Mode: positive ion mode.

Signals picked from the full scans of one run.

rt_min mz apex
17.50 511.384 5.0e1
17.50 717.535 4.6e1
17.50 678.653 1.4e2
17.50 503.414 1.3e2
17.50 702.667 1.0e2
17.50 645.476 1.0e2
17.50 703.539 8.4e1
17.50 541.429 8.1e1
17.50 834.221 6.1e1
17.50 458.358 5.7e1
17.50 430.327 4.2e1
17.51 585.476 1.2e2
17.51 666.663 9.8e1
17.51 625.509 6.1e1
17.52 657.570 1.2e2
17.52 409.349 8.7e1
17.52 754.645 8.1e1
17.52 709.599 6.2e1
17.52 352.300 5.8e1
17.52 759.636 5.6e1
17.52 382.329 4.5e1
17.53 597.496 1.5e2
17.53 623.606 1.5e2
17.53 631.569 1.5e2
17.53 633.592 1.5e2
17.53 668.588 1.4e2
17.53 436.383 1.0e2
17.53 486.388 9.7e1
17.53 380.325 8.8e1
17.53 625.627 8.5e1
17.53 711.603 7.9e1
17.53 471.359 7.4e1
17.53 732.701 6.9e1
17.53 533.350 6.3e1
17.53 412.376 6.0e1
17.54 587.509 1.4e2
17.54 543.435 1.3e2
17.54 706.688 9.6e1
17.54 423.348 9.3e1
17.54 500.400 8.3e1
17.54 426.396 8.0e1
17.54 746.558 7.9e1
17.54 616.451 7.8e1
17.54 679.667 7.0e1
17.54 367.312 4.6e1
17.54 679.443 4.3e1
17.54 322.295 4.1e1
17.55 513.404 1.6e2
17.55 585.488 1.4e2
17.55 643.560 1.1e2
17.55 627.544 1.1e2
17.55 744.571 7.3e1
17.55 598.610 6.7e1
17.55 691.676 6.5e1
17.55 368.316 5.8e1
17.55 705.680 5.4e1
17.56 491.418 1.4e2
17.56 685.575 1.3e2
17.56 658.493 1.3e2
17.56 583.583 1.1e2
17.56 460.375 8.2e1
17.56 570.582 7.3e1
17.56 393.318 6.7e1
17.56 834.213 5.6e1
17.56 444.340 5.1e1
17.56 384.347 4.5e1
17.56 465.403 1.5e2
17.56 498.388 1.4e2
17.56 475.389 1.3e2
17.56 463.393 1.3e2
17.56 675.647 9.9e1
17.56 724.631 9.6e1
17.56 617.461 7.8e1
17.56 527.524 7.5e1
17.56 497.378 6.2e1
17.57 599.504 1.2e2
17.57 489.403 1.1e2
17.57 397.341 9.7e1
17.57 406.337 5.4e1
17.57 102.093 5.4e1
17.57 777.560 4.9e1
17.57 651.527 4.6e1
17.57 846.652 3.9e1
17.58 517.429 1.4e2
17.58 692.671 1.1e2
17.58 655.567 9.9e1
17.58 583.479 9.5e1
17.58 540.434 9.1e1
17.58 742.596 8.0e1
17.58 720.703 7.8e1
17.58 539.429 7.5e1
17.58 514.522 5.9e1
17.58 734.723 4.2e1
17.58 907.692 3.9e1
17.58 906.241 3.8e1
17.59 629.542 1.4e2
17.59 716.680 8.8e1
17.59 703.669 6.5e1
17.59 582.458 6.1e1
17.59 595.467 6.1e1
